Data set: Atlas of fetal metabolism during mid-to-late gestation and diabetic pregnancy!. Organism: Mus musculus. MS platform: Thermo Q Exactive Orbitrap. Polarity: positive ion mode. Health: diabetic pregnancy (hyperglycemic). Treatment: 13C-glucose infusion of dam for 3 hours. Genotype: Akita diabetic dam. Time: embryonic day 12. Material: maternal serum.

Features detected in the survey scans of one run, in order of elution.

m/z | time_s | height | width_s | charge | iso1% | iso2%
349.2292 | 759 | 3.6e5 | 17 | 1 | 16 | -
219.0821 | 759 | 2.3e5 | 27 | 1 | 10 | -
371.2111 | 759 | 2.2e5 | 17 | 1 | 18 | -
213.0740 | 759 | 8.1e4 | 24 | - | - | -
393.1928 | 759 | 6.8e4 | 17 | - | - | -
235.0558 | 759 | 3.8e4 | 27 | - | - | -
545.3220 | 759 | 3.5e4 | 17 | - | - | -
212.0839 | 759 | 3.4e4 | 88 | - | - | -
523.3402 | 759 | 3.3e4 | 14 | - | - | -
408.1870 | 759 | 2.5e4 | 24 | - | - | -
235.0972 | 759 | 2.4e4 | 20 | - | - | -
259.0743 | 759 | 2.3e4 | 23 | - | - | -
391.0510 | 759 | 2.2e4 | 27 | - | - | -
154.0439 | 759 | 2.1e4 | 308 | - | - | -
223.0959 | 759 | 1.9e4 | 37 | - | - | -
180.0737 | 759 | 1.8e4 | 20 | - | - | -
313.0740 | 759 | 1.7e4 | 27 | - | - | -
87.0787 | 759 | 1.5e4 | 27 | - | - | -
73.0633 | 759 | 1.4e4 | 17 | - | - | -
194.1381 | 759 | 1.3e4 | 145 | - | - | -
192.1590 | 759 | 1.1e4 | 243 | - | - | -
160.1328 | 759 | 1.0e4 | 240 | - | - | -
166.0859 | 759 | 1.0e4 | 223 | - | - | -
180.1013 | 759 | 9.4e3 | 69 | - | - | -
171.0885 | 759 | 8.8e3 | 184 | - | - | -
215.1633 | 759 | 8.7e3 | 233 | - | - | -
175.1823 | 762 | 1.4e5 | 24 | 1 | 18 | -
175.1499 | 762 | 1.1e5 | 17 | - | - | -
212.0605 | 762 | 4.7e4 | 81 | - | - | -
176.0954 | 762 | 3.5e4 | 27 | - | - | -
179.0631 | 762 | 2.7e4 | 392 | - | - | -
193.1330 | 762 | 9.6e3 | 230 | - | - | -
175.0593 | 766 | 1.6e5 | 20 | - | - | -
175.1390 | 766 | 4.5e4 | 37 | - | - | -
175.0986 | 766 | 4.4e4 | 20 | - | - | -
158.1536 | 766 | 2.3e4 | 389 | - | - | -
146.9800 | 766 | 1.7e4 | 284 | - | - | -
195.0873 | 766 | 1.7e4 | 270 | - | - | -
235.1683 | 766 | 1.1e4 | 250 | - | - | -
196.0800 | 766 | 9.4e3 | 216 | - | - | -
227.2111 | 769 | 1.2e4 | 246 | - | - | -
244.1170 | 769 | 7.7e3 | 203 | - | - | -
357.9716 | 769 | 7.1e3 | 59 | - | - | -
185.1167 | 769 | 6.8e3 | 210 | - | - | -
144.9818 | 773 | 3.4e4 | 298 | - | - | -
141.0906 | 773 | 1.3e4 | 246 | - | - | -
277.1981 | 773 | 1.2e4 | 219 | - | - | -
248.1691 | 773 | 9.6e3 | 212 | - | - | -
101.0711 | 773 | 8.0e3 | 196 | - | - | -
117.1023 | 773 | 7.3e3 | 17 | - | - | -
145.0968 | 773 | 7.0e3 | 206 | - | - | -
257.1485 | 776 | 1.7e4 | 104 | - | - | -
336.9136 | 776 | 1.3e4 | 17 | - | - | -
312.9856 | 776 | 1.0e4 | 81 | - | - | -
184.9656 | 776 | 8.0e3 | 84 | - | - | -
204.1168 | 776 | 7.9e3 | 123 | - | - | -
189.1068 | 779 | 5.1e4 | 28 | - | - | -
189.1226 | 779 | 1.6e4 | 28 | - | - | -
380.8930 | 779 | 1.1e4 | 63 | - | - | -
212.0805 | 779 | 1.1e4 | 41 | - | - | -
302.9158 | 779 | 9.9e3 | 60 | - | - | -
262.9428 | 779 | 8.4e3 | 98 | - | - | -
390.9625 | 779 | 7.4e3 | 92 | - | - | -
500.8875 | 779 | 7.2e3 | 45 | - | - | -
195.0646 | 779 | 6.8e3 | 203 | - | - | -
189.0640 | 783 | 5.4e4 | 21 | - | - | -
189.1269 | 783 | 4.0e4 | 24 | - | - | -
189.1413 | 783 | 2.3e4 | 31 | - | - | -
233.1235 | 783 | 1.3e4 | 24 | - | - | -
295.9720 | 783 | 1.1e4 | 94 | - | - | -
309.0925 | 783 | 9.6e3 | 35 | - | - | -
280.9341 | 783 | 8.7e3 | 49 | - | - | -
207.1237 | 783 | 7.4e3 | 172 | - | - | -
211.1160 | 786 | 8.5e4 | 28 | - | - | -
190.1312 | 786 | 7.2e4 | 28 | - | - | -
144.1127 | 786 | 3.4e4 | 28 | - | - | -
313.9821 | 786 | 2.9e4 | 136 | - | - | -
233.0978 | 786 | 2.3e4 | 24 | - | - | -
400.2214 | 786 | 1.7e4 | 28 | - | - | -
136.0754 | 786 | 7.2e3 | 207 | - | - | -
274.2729 | 786 | 6.0e3 | 57 | - | - | -
189.2022 | 790 | 4.8e4 | 28 | - | - | -
189.1038 | 790 | 4.0e4 | 18 | - | - | -
189.0671 | 790 | 3.2e4 | 31 | - | - | -
391.9591 | 790 | 2.8e4 | 119 | 1 | 23 | -
189.1166 | 790 | 2.0e4 | 14 | - | - | -
244.9319 | 790 | 1.8e4 | 146 | - | - | -
212.0737 | 790 | 1.5e4 | 25 | - | - | -
142.0859 | 790 | 1.3e4 | 372 | - | - | -
189.1539 | 790 | 1.3e4 | 21 | - | - | -
332.0529 | 790 | 8.8e3 | 165 | - | - | -
321.9126 | 790 | 8.0e3 | 161 | - | - | -
172.1077 | 790 | 8.0e3 | 28 | - | - | -
416.0262 | 790 | 7.3e3 | 99 | - | - | -
338.8829 | 790 | 6.5e3 | 91 | - | - | -
123.1167 | 790 | 6.3e3 | 203 | - | - | -
134.0808 | 790 | 5.6e3 | 176 | - | - | -
166.0971 | 790 | 5.3e3 | 144 | - | - | -
200.1640 | 790 | 4.9e3 | 35 | - | - | -
396.9145 | 793 | 2.7e4 | 154 | - | - | -
